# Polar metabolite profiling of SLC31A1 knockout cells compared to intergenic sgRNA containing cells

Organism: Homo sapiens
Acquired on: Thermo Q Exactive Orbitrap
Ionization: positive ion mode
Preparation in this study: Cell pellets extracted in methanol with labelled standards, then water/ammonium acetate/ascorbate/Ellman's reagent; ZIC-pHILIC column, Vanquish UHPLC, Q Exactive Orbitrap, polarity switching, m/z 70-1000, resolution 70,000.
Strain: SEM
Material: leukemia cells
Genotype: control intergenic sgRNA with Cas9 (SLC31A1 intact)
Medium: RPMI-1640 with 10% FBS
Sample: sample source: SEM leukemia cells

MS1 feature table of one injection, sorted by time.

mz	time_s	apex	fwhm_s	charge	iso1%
187.071	357	1.1e6	38	1	8
168.090	357	2.9e5	13	-	-
139.075	357	1.8e5	7	-	-
106.086	357	1.7e5	12	-	-
245.065	357	1.6e5	17	-	-
420.955	358	3.6e5	61	-	-
528.074	358	2.1e5	18	-	-
132.062	358	1.9e5	7	-	-
595.956	358	1.2e5	45	-	-
225.123	358	1.1e5	96	-	-
132.107	359	3.6e5	16	-	-
374.144	359	3.3e5	20	-	-
119.083	359	2.7e5	6	-	-
118.080	359	2.0e5	15	-	-
86.099	359	1.9e5	13	-	-
212.105	359	1.9e5	9	-	-
184.064	359	1.8e5	12	-	-
247.092	359	1.6e5	13	-	-
377.250	359	1.4e5	20	-	-
185.044	360	6.3e5	28	-	-
118.082	360	5.8e5	6	-	-
180.146	360	4.9e5	15	-	-
118.082	360	4.5e5	6	-	-
127.073	360	4.2e5	15	-	-
134.118	360	3.8e5	29	-	-
118.052	360	2.8e5	9	-	-
370.233	360	2.7e5	17	-	-
400.243	360	2.4e5	120	-	-
138.122	360	2.4e5	15	-	-
133.099	360	2.2e5	13	-	-
761.586	360	2.2e5	77	-	-
118.079	360	1.9e5	5	-	-
130.159	361	7.5e5	43	1	12
118.090	361	5.4e5	12	-	-
74.087	361	2.2e5	17	-	-
263.076	361	1.8e5	24	-	-
86.075	361	1.1e5	14	-	-
254.175	361	1.0e5	46	-	-
217.082	362	7.4e5	16	-	-
173.128	362	5.0e5	14	1	12
91.107	362	4.0e5	17	-	-
139.113	362	3.3e5	13	-	-
381.161	362	2.7e5	15	-	-
141.123	362	2.5e5	14	-	-
139.075	362	2.1e5	9	-	-
80.049	362	1.4e5	16	-	-
139.115	363	3.1e5	16	-	-
140.125	363	1.7e5	14	-	-
132.109	363	1.4e5	16	-	-
251.046	363	1.3e5	22	-	-
816.930	365	6.2e5	69	1	31
732.551	365	1.0e5	81	-	-
434.935	366	8.4e5	66	-	-
231.097	366	7.0e5	24	1	13
436.931	366	1.5e5	18	-	-
86.099	366	1.3e5	12	-	-
87.093	366	1.0e5	15	-	-
118.119	367	2.7e5	12	-	-
416.012	367	1.3e5	16	-	-
154.050	368	1.9e5	32	-	-
164.067	368	1.8e5	65	-	-
212.105	369	2.2e5	7	-	-
221.092	372	1.1e5	44	-	-
313.175	373	4.5e5	109	-	-
90.547	373	1.1e5	40	-	-
155.054	373	1.1e5	12	-	-
212.105	374	2.2e5	8	-	-
223.060	374	1.7e5	44	-	-
334.113	374	1.4e5	30	-	-
830.904	374	1.3e5	66	-	-
433.330	375	1.7e5	199	-	-
435.938	375	1.6e5	43	-	-
365.206	376	2.3e5	120	-	-
516.037	376	2.3e5	28	-	-
212.087	377	3.6e5	17	-	-
118.065	377	2.7e5	23	-	-
215.131	377	2.2e5	16	-	-
786.598	377	2.2e5	72	-	-
164.092	377	1.4e5	15	-	-
138.054	377	1.4e5	9	-	-
185.165	377	1.2e5	33	-	-
170.060	377	1.2e5	16	-	-
144.081	380	2.9e5	17	-	-
852.886	380	1.9e5	36	1	44
169.125	380	1.4e5	17	-	-
576.004	380	1.0e5	23	-	-
228.098	380	1.0e5	29	-	-
137.045	381	8.8e5	16	-	-
107.065	381	5.4e5	14	-	-
155.075	381	3.7e5	15	-	-
159.091	381	3.2e5	16	-	-
212.105	381	2.7e5	8	-	-
132.081	381	2.1e5	16	-	-
217.104	381	1.9e5	18	-	-
288.107	381	1.3e5	20	-	-
370.119	381	1.2e5	16	-	-
140.044	382	8.5e5	16	-	-
146.060	382	5.4e5	16	-	-
157.072	382	4.5e5	16	-	-
198.104	382	3.5e5	18	-	-
225.039	382	3.0e5	98	-	-
111.059	382	2.1e5	15	-	-
108.060	382	1.8e5	13	-	-
91.040	382	1.4e5	15	-	-
154.114	382	1.3e5	16	-	-
239.086	382	1.1e5	17	-	-
259.020	382	1.0e5	14	-	-
157.064	382	1.0e5	14	-	-
836.912	383	6.3e5	37	1	38
156.066	383	3.6e5	15	-	-
102.051	383	1.8e5	8	-	-
496.938	383	1.6e5	70	-	-
154.134	383	1.2e5	42	-	-
120.061	383	1.2e5	36	-	-
122.070	383	1.2e5	39	-	-
151.058	383	1.2e5	13	-	-
163.075	383	1.2e5	13	-	-
150.052	383	1.1e5	14	-	-
150.027	383	1.1e5	84	-	-
142.097	384	6.2e5	17	-	-
156.067	384	4.5e5	15	-	-
138.043	384	1.7e5	17	-	-
156.124	384	1.5e5	16	-	-
277.136	384	1.3e5	15	-	-
138.044	384	1.3e5	8	-	-
256.165	384	1.2e5	56	-	-
212.011	384	1.1e5	20	-	-
205.086	384	1.0e5	51	-	-
172.072	385	6.9e5	13	-	-
155.045	385	1.6e5	15	-	-
311.118	387	2.7e5	13	-	-
138.054	387	2.3e5	22	-	-
289.136	387	1.8e5	18	-	-
631.051	387	1.6e5	61	-	-
212.109	387	1.3e5	32	-	-
664.456	387	1.1e5	76	-	-
205.118	388	2.4e5	16	-	-
282.119	388	1.5e5	17	-	-
302.016	388	1.1e5	36	-	-
84.044	389	1.0e6	29	-	-
173.056	389	1.4e5	14	-	-
838.910	391	1.8e5	32	-	-
230.102	391	1.5e5	16	-	-
630.048	392	5.8e5	63	-	-
362.108	392	1.7e5	24	-	-
141.059	392	1.2e5	7	-	-
159.068	392	1.2e5	12	-	-
212.087	394	4.0e5	32	-	-
228.123	394	2.2e5	97	-	-
212.081	394	1.6e5	13	-	-
331.153	394	1.5e5	25	-	-
223.100	394	1.4e5	20	-	-
74.060	395	3.2e5	37	-	-
358.196	395	2.0e5	27	-	-
103.052	395	1.4e5	27	-	-
118.123	395	1.1e5	13	-	-
213.094	396	2.5e5	49	-	-
142.063	396	2.5e5	10	-	-
102.051	396	2.2e5	19	-	-
312.111	396	1.3e5	23	-	-
178.123	397	6.0e5	34	1	11
193.133	397	4.5e5	117	-	-
170.117	397	2.3e5	13	-	-
263.050	397	1.4e5	13	-	-
398.977	397	1.0e5	24	-	-
262.143	398	1.1e5	44	-	-
237.054	398	1.1e5	13	-	-
95.060	399	4.2e5	17	-	-
160.074	399	2.1e5	12	-	-
141.072	399	2.1e5	8	-	-
141.071	399	2.0e5	10	-	-
212.013	399	1.5e5	65	-	-
236.073	399	1.1e5	35	-	-
240.142	400	4.3e5	116	-	-
90.091	400	2.9e5	17	-	-
141.021	400	1.4e5	14	-	-
456.917	400	1.3e5	30	-	-
102.027	400	1.3e5	34	-	-
119.081	402	1.0e6	27	-	-
226.107	402	2.0e5	61	-	-
383.217	403	3.2e5	119	-	-
88.112	403	1.9e5	12	-	-
204.134	403	1.7e5	14	-	-
234.185	403	1.0e5	67	-	-
440.942	404	5.1e5	25	1	17
206.077	404	1.9e5	27	-	-
212.080	404	1.4e5	36	-	-
331.002	404	1.2e5	60	-	-
217.082	405	8.2e5	16	1	11
113.107	405	1.8e5	14	-	-
124.024	405	1.1e5	24	-	-
157.170	406	1.3e5	52	-	-
167.048	406	1.3e5	29	-	-
280.038	406	1.2e5	41	-	-
165.051	407	8.6e5	26	-	-
247.129	407	4.4e5	13	-	-
181.028	407	2.0e5	26	-	-
601.334	407	1.5e5	13	-	-
310.049	407	1.1e5	65	-	-
241.079	409	9.6e5	9	1	10
